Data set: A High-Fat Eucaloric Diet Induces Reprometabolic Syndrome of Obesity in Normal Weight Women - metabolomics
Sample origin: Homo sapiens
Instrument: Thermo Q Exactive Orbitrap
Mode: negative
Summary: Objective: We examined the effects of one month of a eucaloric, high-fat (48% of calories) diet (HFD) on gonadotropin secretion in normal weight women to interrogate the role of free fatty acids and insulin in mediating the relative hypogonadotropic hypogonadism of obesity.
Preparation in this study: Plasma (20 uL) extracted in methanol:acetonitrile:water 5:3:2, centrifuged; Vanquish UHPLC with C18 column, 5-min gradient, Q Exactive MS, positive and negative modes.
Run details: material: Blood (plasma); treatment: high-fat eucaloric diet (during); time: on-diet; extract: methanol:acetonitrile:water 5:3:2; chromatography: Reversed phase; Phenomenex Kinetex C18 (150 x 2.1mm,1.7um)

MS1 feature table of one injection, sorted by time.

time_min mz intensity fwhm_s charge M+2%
1.40 182.988 2.7e4 5 - -
1.40 186.929 2.6e4 5 - -
1.40 142.948 1.9e4 3 - -
1.40 248.914 1.7e4 2 - -
1.40 115.001 1.6e4 8 - -
1.40 185.949 1.5e4 2 - -
1.40 124.982 1.5e4 3 - -
1.40 352.897 1.0e4 2 - -
1.41 258.943 2.5e5 4 - -
1.41 230.955 1.2e5 4 - -
1.41 232.965 1.0e5 5 - -
1.41 324.915 8.9e4 3 - -
1.41 246.890 4.2e4 3 - -
1.41 272.958 3.5e4 4 - -
1.41 230.947 2.8e4 2 - -
1.41 330.915 2.7e4 4 - -
1.41 149.060 1.7e4 8 - -
1.41 207.898 1.5e4 3 - -
1.41 290.915 1.4e4 2 - -
1.41 246.981 1.3e4 3 - -
1.41 210.918 1.2e4 2 - -
1.41 368.900 1.2e4 3 - -
1.42 364.907 2.7e4 2 - -
1.42 276.909 2.3e4 3 - -
1.42 376.921 1.7e4 3 - -
1.42 338.930 1.6e4 2 - -
1.42 392.902 6.8e4 3 - -
1.42 274.886 5.9e4 4 - -
1.42 252.938 4.5e4 4 - -
1.42 398.903 2.6e4 4 - -
1.42 500.882 1.8e4 3 - -
1.42 390.882 1.4e4 3 - -
1.42 488.872 1.2e4 2 - -
1.42 233.924 1.2e4 3 - -
1.43 326.930 2.0e5 4 - -
1.43 394.918 1.4e5 4 - -
1.43 300.953 1.2e5 5 - -
1.43 128.979 1.1e5 4 - -
1.43 184.915 1.1e5 6 - -
1.43 460.890 5.6e4 3 - -
1.43 340.946 3.5e4 4 - -
1.43 278.924 2.3e4 3 - -
1.43 320.925 2.3e4 3 - -
1.43 344.896 2.0e4 3 - -
1.43 246.945 2.0e4 3 - -
1.43 210.936 1.5e4 2 - -
1.43 406.918 1.4e4 2 - -
1.43 314.878 1.2e4 2 - -
1.44 102.955 1.4e5 5 - -
1.44 528.877 5.1e4 3 - -
1.44 298.943 4.0e4 6 - -
1.44 104.952 4.0e4 6 - -
1.44 129.975 3.8e4 5 - -
1.44 408.933 2.8e4 5 - -
1.44 252.904 2.5e4 4 - -
1.44 466.890 2.4e4 4 - -
1.44 412.884 2.1e4 2 - -
1.44 116.971 1.7e4 8 - -
1.44 181.022 1.7e4 3 - -
1.44 374.907 1.7e4 3 - -
1.44 131.035 1.6e4 6 - -
1.44 572.855 1.4e4 2 - -
1.44 462.905 1.3e5 3 - -
1.44 598.880 9.4e4 3 - -
1.44 342.873 5.7e4 4 - -
1.44 229.019 4.3e4 2 - -
1.44 238.932 3.9e4 5 - -
1.44 320.891 2.8e4 3 - -
1.44 366.931 2.2e4 6 - -
1.44 158.006 2.0e4 6 - -
1.44 73.015 2.0e4 31 - -
1.44 170.943 1.8e4 4 - -
1.44 542.893 1.8e4 2 - -
1.44 155.990 1.5e4 5 - -
1.45 438.944 1.6e5 4 - -
1.45 530.893 1.1e5 4 - -
1.45 492.916 7.8e4 3 - -
1.45 171.001 6.9e4 4 - -
1.45 596.865 6.7e4 3 - -
1.45 664.852 5.4e4 3 - -
1.45 544.908 4.5e4 4 - -
1.45 476.921 4.2e4 4 - -
1.45 612.896 3.9e4 5 - -
1.45 157.011 3.1e4 8 - -
1.45 568.869 2.6e4 3 - -
1.45 574.883 2.6e4 3 - -
1.45 314.969 2.6e4 8 - -
1.45 734.855 2.6e4 3 - -
1.45 166.011 2.5e4 6 - -
1.45 93.990 2.2e4 5 - -
1.45 636.858 2.1e4 2 - -
1.45 558.887 2.9e5 3 1 -
1.45 424.928 2.6e5 3 1 8
1.45 626.875 2.1e5 4 1 -
1.45 436.928 1.8e5 5 - -
1.45 504.916 1.8e5 5 - -
1.45 114.989 1.4e5 14 - -
1.45 142.995 6.8e4 11 - -
1.45 666.868 6.0e4 3 - -
1.45 506.932 4.2e4 4 - -
1.45 800.828 4.1e4 3 - -
1.45 158.990 3.7e4 5 - -
1.45 306.919 3.7e4 4 - -
1.45 410.861 3.5e4 5 - -
1.45 680.883 3.3e4 4 - -
1.45 524.894 2.9e4 2 - -
1.45 509.889 2.6e4 2 - -
1.45 678.868 2.5e4 3 - -
1.45 531.877 2.3e4 2 - -
1.45 398.930 2.2e4 4 - -
1.45 456.907 2.1e4 3 - -
1.45 478.879 1.9e4 3 - -
1.45 704.844 1.7e4 2 - -
1.46 370.956 2.4e5 5 1 -
1.46 368.941 1.6e5 5 - -
1.46 640.891 1.5e5 4 1 -
1.46 506.874 6.3e4 4 - -
1.46 633.883 3.8e4 3 - -
1.46 440.902 3.2e4 3 - -
1.46 543.882 3.1e4 2 - -
1.46 868.814 2.8e4 1 - -
1.46 611.869 2.8e4 2 - -
1.46 140.979 2.8e4 7 - -
1.46 182.977 2.7e4 7 - -
1.46 577.875 2.3e4 3 - -
1.46 546.867 2.2e4 2 - -
1.46 748.871 1.9e4 2 - -
1.46 502.905 1.9e4 3 - -
1.46 746.855 1.8e4 4 - -
1.46 155.070 1.2e4 23 - -
1.47 534.926 2.7e5 6 - -
1.47 520.910 2.6e5 4 1 -
1.47 234.981 1.9e5 12 - -
1.47 602.914 1.8e5 5 1 -
1.47 572.903 1.6e5 4 1 -
1.47 588.898 1.4e5 4 1 -
1.47 694.863 1.3e5 4 - -
1.47 708.879 1.1e5 4 - -
1.47 762.851 7.8e4 4 - -
1.47 776.867 7.0e4 4 - -
1.47 656.888 6.3e4 3 - -
1.47 574.862 6.2e4 3 - -
1.47 372.915 5.4e4 4 - -
1.47 642.849 4.8e4 4 - -
1.47 438.886 4.6e4 4 - -
1.47 732.840 4.6e4 3 - -
1.47 565.895 4.3e4 2 - -
1.47 592.881 3.8e4 2 - -
1.47 830.840 3.7e4 3 - -
1.47 141.010 3.3e4 3 - -
1.47 738.892 3.3e4 4 - -
1.47 531.900 3.2e4 3 - -
1.47 434.918 3.0e4 5 - -
1.47 814.843 2.9e4 4 - -
1.47 645.863 2.8e4 1 - -
1.47 599.888 2.7e4 3 - -
1.47 610.880 2.6e4 5 - -
1.47 778.823 2.6e4 4 - -
1.47 724.877 2.6e4 2 - -
1.47 682.842 2.5e4 2 - -
1.47 614.854 2.3e4 3 - -
1.47 912.840 2.3e4 3 - -
1.47 584.884 2.1e4 2 - -
1.47 199.069 1.9e4 7 - -
1.47 606.897 1.7e4 2 - -
1.47 320.935 1.6e4 3 - -
1.47 330.943 1.4e4 5 - -
1.47 846.810 1.4e4 3 - -
1.47 844.853 3.3e4 4 - -
1.47 858.870 2.8e4 4 - -
1.47 400.956 2.0e4 4 - -
1.47 667.875 1.8e4 3 - -
1.47 505.919 1.7e4 2 - -
1.47 497.908 1.6e4 2 - -
1.48 450.944 6.3e4 6 - -
1.48 790.882 4.3e4 5 - -
1.48 710.835 3.6e4 4 - -
1.48 535.929 3.2e4 6 - -
1.48 754.860 2.3e4 3 - -
1.48 926.856 1.4e4 3 - -
1.49 616.930 1.8e5 6 1 -
1.49 384.972 1.2e5 7 - -
1.49 331.967 1.0e5 9 1 -
1.49 518.931 1.0e5 5 - -
1.49 586.919 9.0e4 4 - -
1.49 654.907 8.9e4 4 - -
1.49 452.959 7.7e4 5 - -
1.49 670.903 7.5e4 5 1 -
1.49 684.919 7.4e4 4 - -
1.49 382.956 6.4e4 8 - -
1.49 722.894 5.8e4 5 - -
1.49 532.947 5.2e4 7 - -
1.49 736.910 5.0e4 6 - -
1.49 752.907 4.8e4 4 - -
1.49 464.959 4.5e4 7 - -
1.49 656.863 3.3e4 10 - -
1.49 792.838 2.6e4 5 - -
1.49 448.934 2.5e4 6 - -
1.49 380.946 1.6e4 10 - -
1.50 768.878 2.7e4 4 - -
1.50 872.885 2.4e4 3 - -
1.51 794.952 2.8e4 4 - -
1.51 696.953 2.1e4 4 - -
1.52 548.942 2.8e5 7 1 -
1.52 630.945 2.2e5 5 1 -
1.52 698.934 9.0e4 4 - -
1.52 712.949 8.5e4 5 - -
1.52 126.995 8.2e4 3 - -
1.52 726.965 5.6e4 5 - -
1.52 600.934 5.4e4 5 - -
1.52 668.922 5.3e4 5 - -
1.52 466.974 5.2e4 7 - -
1.52 682.938 3.5e4 5 - -
1.52 804.898 3.4e4 4 - -
1.52 780.937 3.3e4 4 - -
1.52 750.925 3.2e4 4 - -
1.52 126.993 2.6e4 8 - -
1.52 764.941 2.6e4 4 - -
1.52 806.854 2.4e4 5 - -
1.52 724.851 2.4e4 8 - -
1.52 818.912 2.3e4 4 - -
1.52 628.966 2.1e4 4 - -
1.52 874.842 1.9e4 3 - -
1.52 832.928 1.7e4 2 - -
1.52 562.957 3.4e5 6 1 -
1.52 576.973 2.9e5 6 - -
1.52 166.993 2.1e5 13 - -
1.52 644.961 2.1e5 5 1 -
1.52 658.977 1.6e5 6 - -
1.52 467.943 5.3e4 7 - -
1.52 687.008 5.0e4 5 - -
1.52 766.922 5.0e4 4 - -
1.52 546.963 3.7e4 5 - -
1.52 614.950 3.4e4 7 - -
1.52 361.000 3.4e4 7 - -
1.52 462.950 2.3e4 7 - -
1.52 312.959 2.3e4 10 - -
1.52 126.985 2.2e4 5 - -
1.53 140.998 1.4e4 2 - -
1.53 99.005 3.0e5 11 - -
1.53 248.997 1.2e5 9 - -
1.53 141.010 8.1e4 6 - -
1.53 346.984 3.9e4 7 - -
1.53 67.986 3.1e4 9 - -
1.53 145.051 2.6e4 9 - -
1.54 524.005 4.6e4 5 - -
1.54 591.992 3.9e4 5 - -
1.54 796.911 3.0e4 6 - -
1.54 109.985 2.9e4 16 - -
1.54 126.961 2.7e4 7 - -
1.54 478.975 2.2e4 5 - -
1.54 117.018 1.6e4 6 - -
1.54 162.066 1.4e4 6 - -
1.55 128.958 3.1e5 3 - -
1.55 740.980 3.2e4 5 - -
1.55 455.014 3.2e5 5 1 -
1.55 195.991 7.2e4 10 - -
1.55 495.974 6.7e4 5 - -
1.55 742.939 5.1e4 4 - -
1.55 551.033 3.4e4 5 - -
1.56 510.944 3.3e5 5 1 -
1.56 523.001 2.8e5 5 - -
1.56 387.027 2.7e5 5 1 -
1.56 590.989 2.2e5 5 - -
1.56 578.932 2.1e5 6 - -
1.56 592.947 2.0e5 4 1 -
1.56 181.009 1.9e5 8 - -
1.56 538.975 1.8e5 4 1 -
1.56 470.988 1.7e5 4 - -
1.56 660.935 1.4e5 4 1 -
1.56 537.017 1.2e5 5 - -
1.56 674.951 1.1e5 4 1 -
1.56 605.005 1.1e5 5 1 -
1.56 113.980 1.1e5 12 - -
1.56 469.029 9.2e4 5 - -
1.56 672.992 8.9e4 5 1 -
1.56 632.904 8.9e4 8 - -
1.56 688.966 8.0e4 3 - -
1.56 396.972 4.5e4 6 - -
1.56 700.892 4.1e4 7 - -
1.56 534.905 4.0e4 8 - -
1.56 686.876 3.7e4 4 - -
1.56 577.977 3.6e4 6 - -
1.56 548.921 3.5e4 4 - -
1.56 738.867 3.5e4 3 - -
1.56 684.893 3.2e4 2 - -
1.56 196.992 2.9e4 9 - -
1.56 659.980 2.9e4 4 - -
1.56 498.926 2.7e4 7 - -
1.56 770.969 2.7e4 4 - -
1.56 820.872 2.6e4 3 - -
1.56 526.958 2.5e4 4 - -
1.56 812.884 2.4e4 4 - -
1.56 562.937 2.3e4 5 - -
1.56 476.965 2.2e4 5 - -
1.56 754.995 2.2e4 4 - -
1.56 390.983 2.1e4 3 - -
1.56 113.992 1.8e4 4 - -
1.56 564.916 1.7e5 7 1 -
1.56 112.988 9.3e4 12 - -
1.56 728.923 5.5e4 5 - -
1.56 619.020 5.0e4 5 - -
1.56 714.908 4.7e4 7 - -
1.56 756.954 4.2e4 4 - -
1.56 702.982 4.1e4 3 - -
1.56 752.881 3.0e4 3 - -
1.56 824.941 2.4e4 2 - -
1.56 772.928 2.2e4 3 - -
1.57 320.997 1.8e5 5 - -
1.57 606.963 1.5e5 4 1 -
1.57 646.920 1.3e5 5 1 -
1.57 620.979 9.3e4 4 - -
1.57 552.991 8.6e4 4 - -
1.57 127.995 7.5e4 9 - -
1.57 554.949 6.7e4 4 - -
1.57 486.962 5.0e4 4 - -
1.57 636.952 4.6e4 4 - -
1.57 704.940 4.0e4 4 - -
1.57 485.003 3.8e4 5 - -
1.57 414.961 3.7e4 5 - -
1.57 610.920 3.2e4 3 - -
1.57 568.965 3.2e4 4 - -
1.57 307.985 3.1e4 5 - -
1.57 567.006 2.5e4 3 - -
1.57 124.000 2.5e4 8 - -
1.57 142.011 2.5e4 11 - -
1.57 580.931 2.4e4 4 - -
1.57 630.924 1.5e4 4 - -
1.57 277.987 1.5e4 5 - -
1.57 388.985 3.0e5 4 - -
1.57 456.972 3.0e5 4 1 10
1.57 496.928 2.9e5 5 1 -
1.57 524.960 2.8e5 5 1 -
1.57 594.906 1.1e5 5 - -
1.57 608.921 1.1e5 4 - -
1.57 403.000 1.1e5 4 - -
1.57 690.925 5.3e4 4 - -
1.57 730.882 4.2e4 4 - -
1.57 634.994 3.5e4 4 - -
1.57 798.869 3.3e4 4 - -
1.57 670.879 3.2e4 8 - -
1.57 579.935 3.2e4 4 - -
1.57 602.893 3.0e4 8 - -
1.57 512.942 3.0e4 5 - -
1.57 616.908 2.6e4 5 - -
1.57 68.994 2.5e4 14 - -
1.57 718.956 2.4e4 2 - -
1.57 471.991 2.1e4 4 - -
1.58 550.900 1.2e5 8 - -
1.58 100.998 1.1e5 2 - -
1.58 540.934 1.1e5 4 - -
1.58 676.909 8.8e4 4 - -
1.58 662.894 8.6e4 4 - -
1.58 404.959 8.4e4 4 - -
1.58 622.937 7.6e4 4 - -
1.58 744.897 3.7e4 5 - -
1.58 758.912 3.6e4 4 - -
1.58 308.980 3.2e4 4 - -
1.58 466.918 2.7e4 5 - -
1.58 527.921 2.1e4 2 - -
1.58 542.932 1.9e4 3 - -
1.59 528.916 2.5e4 3 - -
1.59 472.946 9.2e4 4 - -
1.59 429.944 3.1e4 6 - -
1.59 480.935 2.2e4 5 - -
1.59 182.977 2.1e4 4 - -
1.60 224.978 2.0e5 5 - -
1.60 526.918 1.5e5 4 - -
1.60 238.994 9.9e4 4 - -
1.60 400.945 5.5e4 5 - -
1.60 702.850 4.4e4 2 - -
1.60 418.974 4.1e4 4 - -
1.60 389.988 3.4e4 4 - -
1.60 430.937 3.2e4 5 - -
1.60 468.933 2.8e4 4 - -
1.60 618.866 2.7e4 3 - -
1.60 638.910 2.5e4 3 - -
1.60 570.923 2.4e4 3 - -
1.60 460.929 2.0e4 3 - -
1.61 482.913 2.2e5 6 - -
1.61 512.902 2.2e5 3 - -
1.61 444.915 2.1e5 4 - -
1.61 390.943 1.6e5 5 - -
1.61 458.931 1.6e5 4 - -
1.61 580.890 1.2e5 4 - -
1.61 648.878 8.5e4 3 - -
1.61 618.888 6.0e4 9 - -
1.61 610.880 6.0e4 4 - -
1.61 520.889 4.6e4 5 - -
1.61 556.908 4.5e4 3 - -
1.61 664.852 4.4e4 3 - -
1.61 678.868 4.1e4 3 - -
1.61 624.895 3.9e4 4 - -
1.61 432.896 3.9e4 4 - -
1.61 716.866 3.5e4 4 - -
1.61 732.840 3.2e4 2 - -
1.61 672.837 3.2e4 3 - -
1.61 488.920 2.8e4 4 - -
1.61 740.826 2.6e4 3 - -
1.61 300.953 2.4e4 3 - -
